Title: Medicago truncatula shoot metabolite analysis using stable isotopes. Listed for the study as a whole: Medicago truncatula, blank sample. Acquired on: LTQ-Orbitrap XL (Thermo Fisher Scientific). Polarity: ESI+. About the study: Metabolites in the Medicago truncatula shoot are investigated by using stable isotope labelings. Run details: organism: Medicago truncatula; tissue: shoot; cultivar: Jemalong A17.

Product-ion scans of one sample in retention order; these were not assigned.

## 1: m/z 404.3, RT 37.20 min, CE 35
```
323.4 | 4
341.3 | 100
358.6 | 4
359.2 | 18
```

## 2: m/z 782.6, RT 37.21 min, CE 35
```
412.6 | 3
502.6 | 12
520.5 | 6
575.6 | 2
585.4 | 2
597.8 | 6
598.6 | 10
599.5 | 8
705.5 | 3
722.4 | 100
723.5 | 29
737.1 | 2
759.4 | 3
764.4 | 3
```

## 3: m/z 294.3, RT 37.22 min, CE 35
```
173.1 | 4
249.1 | 100
```

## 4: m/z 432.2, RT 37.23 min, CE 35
```
263.1 | 3
267.2 | 4
281.1 | 7
369.2 | 9
387.1 | 100
388.1 | 9
```

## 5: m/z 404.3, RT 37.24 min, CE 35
```
323.3 | 4
341.3 | 100
358.5 | 3
359.3 | 18
```

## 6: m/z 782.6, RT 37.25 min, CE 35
```
502.3 | 20
520.5 | 10
524.9 | 3
525.5 | 3
585.9 | 4
598.1 | 10
599.0 | 12
599.8 | 4
603.6 | 2
605.3 | 4
606.8 | 4
624.5 | 3
701.0 | 3
718.4 | 2
721.6 | 7
722.4 | 100
723.5 | 37
733.8 | 2
736.0 | 5
736.9 | 4
764.5 | 3
```

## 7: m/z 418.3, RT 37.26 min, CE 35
```
337.3 | 35
354.7 | 7
355.3 | 100
373.1 | 7
```

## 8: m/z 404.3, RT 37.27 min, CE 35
```
323.2 | 3
339.4 | 2
341.2 | 100
342.3 | 9
357.4 | 3
358.5 | 7
359.2 | 22
387.2 | 2
```

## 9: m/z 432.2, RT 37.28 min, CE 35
```
267.2 | 2
281.1 | 8
351.4 | 2
368.8 | 3
369.4 | 10
387.1 | 100
```

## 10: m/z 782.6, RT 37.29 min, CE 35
```
453.2 | 3
502.5 | 10
504.5 | 2
520.4 | 9
524.3 | 3
565.2 | 2
576.8 | 2
584.8 | 3
597.5 | 2
598.5 | 10
599.7 | 7
636.2 | 2
641.6 | 2
721.6 | 23
722.4 | 100
723.5 | 38
763.8 | 6
```

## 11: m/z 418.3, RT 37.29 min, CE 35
```
337.3 | 34
355.2 | 100
373.1 | 7
```

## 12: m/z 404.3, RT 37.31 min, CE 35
```
323.3 | 3
339.3 | 2
341.2 | 100
342.3 | 8
357.2 | 3
358.2 | 6
359.2 | 27
387.3 | 2
```

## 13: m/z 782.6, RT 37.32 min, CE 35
```
442.5 | 2
502.3 | 17
503.6 | 3
520.4 | 17
565.6 | 4
581.4 | 4
584.5 | 3
597.7 | 4
598.4 | 12
599.3 | 11
606.5 | 4
639.4 | 3
655.4 | 4
701.6 | 3
721.5 | 16
722.5 | 100
723.5 | 56
735.1 | 2
736.1 | 4
737.0 | 7
763.6 | 2
764.5 | 2
```

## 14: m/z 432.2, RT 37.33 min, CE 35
```
263.1 | 2
267.1 | 4
281.1 | 9
351.4 | 4
369.3 | 16
387.1 | 100
```

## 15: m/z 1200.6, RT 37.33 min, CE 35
```
615.3 | 6
1113.8 | 5
1114.5 | 6
1155.8 | 52
1156.7 | 100
```

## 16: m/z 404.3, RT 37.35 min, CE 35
```
323.3 | 3
339.3 | 3
341.3 | 100
342.3 | 7
357.2 | 3
358.3 | 6
359.2 | 26
```

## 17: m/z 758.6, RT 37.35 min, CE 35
```
496.5 | 2
600.0 | 45
600.6 | 100
601.6 | 26
695.4 | 4
711.9 | 3
713.2 | 5
740.6 | 2
```

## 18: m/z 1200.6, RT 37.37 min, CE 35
```
571.2 | 2
615.1 | 5
1113.5 | 3
1115.0 | 6
1155.6 | 40
1156.6 | 100
```

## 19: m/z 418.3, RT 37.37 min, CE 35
```
337.3 | 31
355.2 | 100
372.6 | 2
373.3 | 5
```

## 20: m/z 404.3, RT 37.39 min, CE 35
```
323.3 | 3
339.2 | 2
341.2 | 100
342.4 | 5
357.2 | 4
358.5 | 10
359.3 | 22
```

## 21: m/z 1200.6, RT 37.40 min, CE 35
```
615.3 | 4
616.1 | 2
1114.2 | 8
1155.8 | 26
1156.7 | 100
```

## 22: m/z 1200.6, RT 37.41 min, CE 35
```
571.0 | 3
572.8 | 2
848.8 | 2
1114.6 | 3
1115.8 | 3
1156.6 | 35
1157.5 | 100
```

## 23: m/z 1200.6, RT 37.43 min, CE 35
```
423.4 | 3
567.1 | 3
581.5 | 3
585.1 | 9
725.2 | 9
742.9 | 10
760.8 | 4
799.4 | 10
816.4 | 3
817.1 | 15
922.7 | 3
923.4 | 5
974.5 | 4
975.3 | 5
993.0 | 14
1137.0 | 3
1154.2 | 13
1155.1 | 100
1156.6 | 14
1157.6 | 4
```

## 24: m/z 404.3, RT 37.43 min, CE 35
```
323.4 | 4
341.2 | 100
359.1 | 22
```

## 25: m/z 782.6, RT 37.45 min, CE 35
```
467.6 | 3
502.4 | 18
506.5 | 2
507.4 | 6
520.5 | 13
562.5 | 3
565.5 | 4
597.8 | 3
598.6 | 8
599.6 | 5
624.1 | 3
664.7 | 2
666.0 | 3
701.6 | 4
721.7 | 10
722.4 | 100
723.4 | 25
736.1 | 4
```

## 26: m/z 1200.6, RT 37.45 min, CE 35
```
615.4 | 2
616.4 | 3
1114.5 | 2
1115.6 | 3
1155.4 | 5
1156.5 | 72
1157.6 | 100
1158.3 | 2
```

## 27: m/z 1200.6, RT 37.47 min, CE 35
```
567.0 | 2
585.2 | 4
725.2 | 5
743.1 | 7
760.9 | 2
799.1 | 7
816.5 | 2
817.2 | 13
923.2 | 6
975.1 | 4
992.3 | 2
993.0 | 8
1136.8 | 2
1154.4 | 24
1155.2 | 100
1156.6 | 13
1157.6 | 3
```

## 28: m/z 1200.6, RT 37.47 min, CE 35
```
1114.5 | 5
1115.3 | 6
1116.0 | 4
1155.9 | 10
1156.6 | 100
1157.6 | 100
```

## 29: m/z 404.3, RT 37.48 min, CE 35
```
323.4 | 3
341.2 | 100
358.4 | 4
359.2 | 20
```

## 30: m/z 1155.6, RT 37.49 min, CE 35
```
699.6 | 60
788.5 | 18
818.9 | 25
847.7 | 41
940.6 | 5
956.4 | 15
991.7 | 100
1025.7 | 6
1026.7 | 43
1052.6 | 12
1055.4 | 21
1069.2 | 38
1095.5 | 62
1109.2 | 31
1111.5 | 68
1139.3 | 33
```

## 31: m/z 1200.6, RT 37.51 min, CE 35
```
567.0 | 2
585.1 | 4
725.1 | 5
743.1 | 4
761.1 | 3
799.3 | 5
817.0 | 11
923.2 | 6
974.9 | 4
993.1 | 7
1136.9 | 3
1154.3 | 16
1155.0 | 100
1156.5 | 9
1157.7 | 3
```

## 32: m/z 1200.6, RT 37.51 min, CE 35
```
616.3 | 3
1114.8 | 4
1115.8 | 4
1155.9 | 8
1156.6 | 100
1157.7 | 59
```

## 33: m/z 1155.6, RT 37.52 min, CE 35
```
635.3 | 6
742.9 | 28
744.7 | 27
766.3 | 39
806.6 | 8
905.7 | 7
990.3 | 21
991.6 | 32
999.6 | 22
1009.4 | 17
1011.9 | 74
1012.8 | 48
1033.6 | 13
1051.5 | 32
1052.5 | 25
1055.6 | 15
1056.6 | 14
1093.6 | 31
1095.5 | 100
1097.7 | 28
1137.8 | 10
1138.7 | 12
```

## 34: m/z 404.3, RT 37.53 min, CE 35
```
323.3 | 4
341.2 | 100
359.1 | 21
```

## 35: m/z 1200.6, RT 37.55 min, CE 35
```
585.0 | 3
725.2 | 4
743.0 | 5
799.2 | 5
817.1 | 9
923.2 | 5
974.7 | 2
992.9 | 8
1154.3 | 13
1155.1 | 100
1156.6 | 8
1157.5 | 3
```

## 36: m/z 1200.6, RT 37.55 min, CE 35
```
615.1 | 2
1114.6 | 5
1115.6 | 2
1155.9 | 14
1156.6 | 100
1157.6 | 59
```

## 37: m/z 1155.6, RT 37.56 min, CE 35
```
629.6 | 40
803.4 | 9
825.4 | 17
887.6 | 22
991.7 | 13
993.7 | 22
1012.6 | 88
1055.4 | 11
1056.2 | 100
1093.5 | 12
1095.4 | 71
1096.1 | 75
1096.9 | 13
1114.3 | 31
1122.8 | 29
1138.5 | 16
```

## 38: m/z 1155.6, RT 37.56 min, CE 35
```
405.4 | 31
423.5 | 17
581.3 | 100
585.2 | 16
598.7 | 22
656.5 | 28
799.2 | 70
835.4 | 20
919.9 | 22
922.8 | 80
975.4 | 21
991.8 | 47
992.9 | 31
1012.6 | 60
1051.4 | 47
1056.6 | 73
1087.9 | 27
1092.6 | 36
1095.4 | 52
1096.6 | 17
1136.2 | 33
1137.5 | 36
```

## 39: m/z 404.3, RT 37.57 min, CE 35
```
323.3 | 4
341.3 | 100
358.6 | 5
359.2 | 17
```

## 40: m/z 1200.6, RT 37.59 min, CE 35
```
585.2 | 3
725.2 | 4
742.9 | 4
760.9 | 2
799.1 | 5
817.2 | 8
923.2 | 6
975.3 | 2
993.1 | 7
1154.1 | 7
1155.0 | 100
1156.6 | 9
1157.6 | 4
```

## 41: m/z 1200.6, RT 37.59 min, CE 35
```
615.2 | 3
1114.7 | 6
1115.7 | 2
1156.0 | 21
1156.7 | 100
1157.6 | 69
1182.4 | 3
```

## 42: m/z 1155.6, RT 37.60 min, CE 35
```
467.0 | 14
480.2 | 24
627.3 | 16
655.9 | 17
691.5 | 23
787.5 | 18
821.5 | 10
846.8 | 12
847.4 | 30
908.0 | 18
964.5 | 35
967.7 | 31
985.1 | 28
991.1 | 43
1008.5 | 29
1009.6 | 36
1011.6 | 18
1012.4 | 24
1055.6 | 20
1074.7 | 29
1095.3 | 100
1135.6 | 31
```

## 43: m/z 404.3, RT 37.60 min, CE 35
```
323.5 | 3
341.2 | 100
359.0 | 23
```

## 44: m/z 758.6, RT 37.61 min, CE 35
```
478.6 | 2
502.5 | 5
599.6 | 19
600.6 | 100
601.6 | 22
615.4 | 2
713.4 | 3
```

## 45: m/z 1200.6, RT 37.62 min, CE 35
```
585.0 | 4
725.3 | 3
743.0 | 3
799.2 | 5
817.2 | 9
923.1 | 6
974.7 | 3
975.3 | 2
992.9 | 8
1154.2 | 9
1155.1 | 100
1156.6 | 10
1157.7 | 3
```

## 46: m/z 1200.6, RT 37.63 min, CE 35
```
616.2 | 2
1115.6 | 5
1155.4 | 5
1156.6 | 40
1157.6 | 100
```

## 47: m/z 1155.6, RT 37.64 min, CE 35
```
523.5 | 10
585.1 | 35
610.3 | 4
627.0 | 19
731.5 | 21
758.2 | 10
761.6 | 28
818.4 | 19
847.6 | 30
934.2 | 11
935.0 | 43
964.1 | 11
991.4 | 100
1024.3 | 34
1027.5 | 31
1050.8 | 33
1055.5 | 31
1095.4 | 7
1111.6 | 96
1115.9 | 30
```

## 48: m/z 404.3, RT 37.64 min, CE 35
```
323.3 | 4
341.3 | 100
358.6 | 5
359.2 | 16
```

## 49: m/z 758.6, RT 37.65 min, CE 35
```
478.7 | 3
496.4 | 3
502.5 | 5
599.6 | 17
600.5 | 100
601.6 | 20
712.2 | 7
```

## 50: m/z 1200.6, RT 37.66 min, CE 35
```
585.0 | 5
725.2 | 4
742.9 | 6
760.8 | 3
799.2 | 5
817.0 | 9
923.1 | 7
975.1 | 5
993.1 | 6
1137.0 | 2
1154.4 | 18
1155.1 | 100
1156.6 | 10
1157.5 | 4
```

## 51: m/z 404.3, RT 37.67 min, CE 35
```
323.4 | 3
341.3 | 100
358.6 | 4
359.3 | 16
```

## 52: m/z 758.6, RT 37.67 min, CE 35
```
478.7 | 2
496.4 | 3
502.6 | 2
599.7 | 19
600.5 | 100
601.6 | 29
645.6 | 3
712.3 | 6
```

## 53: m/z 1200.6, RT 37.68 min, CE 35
```
616.1 | 3
1057.0 | 3
1115.0 | 3
1115.6 | 3
1156.5 | 19
1157.6 | 100
1163.4 | 3
1183.7 | 3
```

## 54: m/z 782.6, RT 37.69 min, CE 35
```
340.0 | 2
502.5 | 15
520.3 | 13
562.3 | 2
575.6 | 2
598.5 | 15
599.6 | 6
607.8 | 2
701.3 | 4
719.2 | 3
721.7 | 21
722.5 | 100
723.6 | 34
735.8 | 8
746.5 | 5
764.4 | 9
```

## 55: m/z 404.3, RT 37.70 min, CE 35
```
323.3 | 3
339.4 | 2
341.3 | 100
342.4 | 8
357.4 | 3
358.7 | 12
359.3 | 20
386.8 | 2
```

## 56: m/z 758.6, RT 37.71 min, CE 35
```
502.4 | 4
599.9 | 36
600.6 | 100
601.6 | 17
712.3 | 3
```

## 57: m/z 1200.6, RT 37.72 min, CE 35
```
1114.8 | 7
1155.7 | 11
1156.6 | 100
1182.5 | 2
```

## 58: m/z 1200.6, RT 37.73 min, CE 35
```
866.5 | 3
893.3 | 3
1114.7 | 3
1115.8 | 5
1155.4 | 4
1156.6 | 27
1157.6 | 100
```

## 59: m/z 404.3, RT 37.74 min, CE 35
```
323.4 | 3
339.3 | 2
341.3 | 100
342.4 | 7
357.2 | 3
358.3 | 7
359.2 | 25
387.3 | 2
```

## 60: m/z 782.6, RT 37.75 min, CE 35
```
502.4 | 14
520.5 | 7
526.5 | 2
565.5 | 6
568.6 | 2
581.8 | 3
588.5 | 2
597.6 | 2
598.6 | 12
599.5 | 5
641.6 | 3
695.4 | 2
722.3 | 100
723.4 | 35
735.8 | 3
763.4 | 2
764.3 | 4
```

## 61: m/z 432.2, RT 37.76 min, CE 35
```
263.1 | 2
267.0 | 3
269.2 | 2
281.2 | 6
351.4 | 3
369.2 | 12
387.1 | 100
```

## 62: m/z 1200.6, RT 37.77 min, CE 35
```
1114.5 | 9
1115.5 | 4
1138.5 | 5
1156.0 | 24
1156.8 | 100
```

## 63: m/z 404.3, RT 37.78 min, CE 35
```
323.3 | 4
341.2 | 100
342.3 | 9
358.5 | 9
359.2 | 21
387.3 | 2
```
